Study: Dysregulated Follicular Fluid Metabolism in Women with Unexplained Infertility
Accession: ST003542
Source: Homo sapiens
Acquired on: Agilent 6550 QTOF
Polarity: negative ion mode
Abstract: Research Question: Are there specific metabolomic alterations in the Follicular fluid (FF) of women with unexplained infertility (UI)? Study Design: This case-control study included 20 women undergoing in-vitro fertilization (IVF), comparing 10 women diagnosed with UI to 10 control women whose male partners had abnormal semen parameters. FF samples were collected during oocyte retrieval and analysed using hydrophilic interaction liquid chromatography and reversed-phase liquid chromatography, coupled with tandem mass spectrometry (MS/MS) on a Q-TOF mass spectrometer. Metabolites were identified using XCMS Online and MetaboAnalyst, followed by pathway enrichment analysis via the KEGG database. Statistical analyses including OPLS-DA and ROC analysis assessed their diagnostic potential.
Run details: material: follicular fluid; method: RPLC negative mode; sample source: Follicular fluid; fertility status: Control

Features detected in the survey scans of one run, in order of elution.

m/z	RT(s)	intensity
453.3853	616	1.4e4
859.6215	616	1.4e4
485.2752	616	1.2e4
295.2223	616	1.2e4
629.4427	616	1.0e4
395.2557	616	8.1e3
547.4292	619	1.0e5
197.8037	619	9.0e4
195.8068	619	7.2e4
477.3867	619	4.8e4
199.8005	619	4.0e4
489.2701	619	1.5e4
164.8320	619	9.3e3
595.4870	622	3.4e6
501.3882	622	1.5e5
617.4674	622	7.7e4
571.4296	622	6.9e4
861.6362	622	2.1e4
631.4594	622	1.7e4
605.4660	622	1.5e4
229.0492	622	1.4e4
947.1612	622	1.2e4
633.4509	622	7.7e3
573.4456	625	4.2e5
503.4035	625	1.7e5
160.8381	625	3.0e4
549.4455	628	3.6e5
523.4284	628	1.0e5
162.8352	628	2.8e4
479.4008	628	1.6e4
621.4932	628	1.5e4
585.4192	628	1.2e4
575.4612	631	7.2e5
505.4179	631	7.5e4
611.4351	631	1.7e4
623.5080	631	1.7e4
527.4043	631	1.0e4
639.4553	631	8.0e3
577.4759	634	4.9e5
569.4707	634	1.9e5
529.4187	634	1.2e5
525.4421	634	3.2e4
605.3996	634	2.8e4
581.4975	634	2.6e4
613.4419	634	1.7e4
599.4563	634	1.0e4
481.4168	634	9.6e3
551.4606	637	4.4e5
531.4334	637	1.1e5
507.4311	637	1.7e4
734.5280	637	1.6e4
602.4434	637	9.4e3
555.4348	641	5.3e4
609.4965	641	2.2e4
505.3305	641	1.5e4
645.4765	641	1.1e4
511.4020	641	7.9e3
557.4501	644	6.6e5
533.4481	644	4.9e4
604.4604	644	2.6e4
635.5105	644	1.1e4
579.3836	644	1.1e4
606.4596	644	1.0e4
506.3237	644	8.9e3
559.4646	648	4.0e5
572.4748	648	6.0e4
611.5148	648	3.4e4
535.4623	648	2.2e4
735.5118	651	9.2e4
719.5232	651	7.4e4
709.4957	651	7.0e4
571.4863	651	4.1e4
659.5047	651	2.5e4
685.5189	651	2.2e4
647.4899	651	1.9e4
680.4904	651	1.1e4
637.5288	651	1.1e4
673.5081	651	8.8e3
704.4934	651	8.8e3
737.5248	655	2.0e5
561.4790	655	1.7e5
658.5069	655	2.5e4
632.4912	655	2.3e4
537.4789	655	2.1e4
660.5087	655	1.8e4
706.5047	655	1.6e4
747.5464	659	2.5e5
722.5029	659	6.4e4
599.5173	659	5.2e4
723.5093	659	4.8e4
687.5343	659	4.0e4
769.5067	659	2.4e4
880.5677	659	2.0e4
733.5347	659	1.6e4
698.5013	659	1.5e4
762.4992	659	1.5e4
800.5315	659	1.3e4
732.5203	659	1.3e4
708.5147	659	1.2e4
465.2968	663	1.2e5
746.5108	663	1.1e5
749.5306	663	7.4e4
721.5050	663	2.5e4
906.5837	663	2.3e4
772.5152	663	1.8e4
840.5196	663	1.7e4
864.5720	663	1.3e4
763.5196	663	8.2e3
816.5194	666	7.2e4
890.5886	666	4.1e4
844.6242	666	2.7e4
680.5628	666	2.6e4
509.3220	666	2.5e4
714.4967	666	2.3e4
764.5102	666	2.1e4
729.5126	666	1.4e4
507.3413	666	1.3e4
846.6223	666	1.3e4
731.5187	666	9.5e3
627.5469	666	8.1e3
826.5479	670	1.3e5
750.5322	670	9.3e4
766.5258	670	5.5e4
742.5269	670	5.4e4
892.6032	670	4.7e4
850.5465	670	3.2e4
774.5292	670	3.2e4
726.5303	670	2.5e4
908.5952	670	2.2e4
776.5397	670	2.1e4
716.5105	670	1.9e4
842.5288	670	1.6e4
790.5231	670	1.4e4
493.3276	670	1.1e4
700.5161	670	1.0e4
932.5978	670	8.2e3
682.5788	674	8.5e4
918.6182	674	1.7e4
807.4914	674	1.5e4
782.4866	674	1.4e4
728.5441	674	8.4e3
760.5047	674	7.7e3
833.5066	677	2.7e5
857.5063	677	2.6e5
859.5204	677	2.1e5
883.5205	677	1.1e5
869.5246	677	3.4e4
881.5082	677	2.4e4
773.5227	677	1.7e4
920.6314	677	1.6e4
809.5063	677	1.1e4
879.5379	677	9.2e3
786.5224	677	8.8e3
847.5395	677	8.5e3
835.5208	681	2.2e5
788.5311	681	2.9e4
885.5367	685	1.7e6
861.5373	685	6.5e5
909.5357	685	3.9e4
834.6949	685	1.8e4
802.5484	689	2.9e5
792.5199	689	1.5e5
911.5483	689	3.0e4
852.5594	689	2.4e4
836.7038	689	1.7e4
838.7146	689	7.7e3
828.5615	693	1.1e5
818.5289	693	6.6e4
913.5621	693	1.5e4
794.5270	703	1.0e5
946.8131	703	1.3e4
944.8005	703	1.2e4
878.5729	703	1.0e4
804.5609	709	1.6e5
854.5767	709	8.2e4
844.5475	709	4.4e4
778.5462	709	1.4e4
880.5858	713	1.0e4
840.5908	713	9.5e3
830.5778	718	2.6e5
820.5485	718	1.4e5
856.5920	718	6.5e4
846.5596	718	4.3e4
770.5520	718	1.3e4
775.5804	718	9.3e3
986.7408	730	5.3e4
960.7258	730	5.3e4
984.7243	730	1.9e4
936.7241	730	1.3e4
855.6438	739	7.1e4
988.7558	739	6.5e4
829.6279	739	5.5e4
803.6075	739	2.6e4
964.7546	739	1.7e4
938.7363	739	8.5e3
845.6186	744	7.6e4
819.5995	744	5.4e4
793.5800	744	2.6e4
817.6245	748	9.0e3
833.6171	753	2.9e4
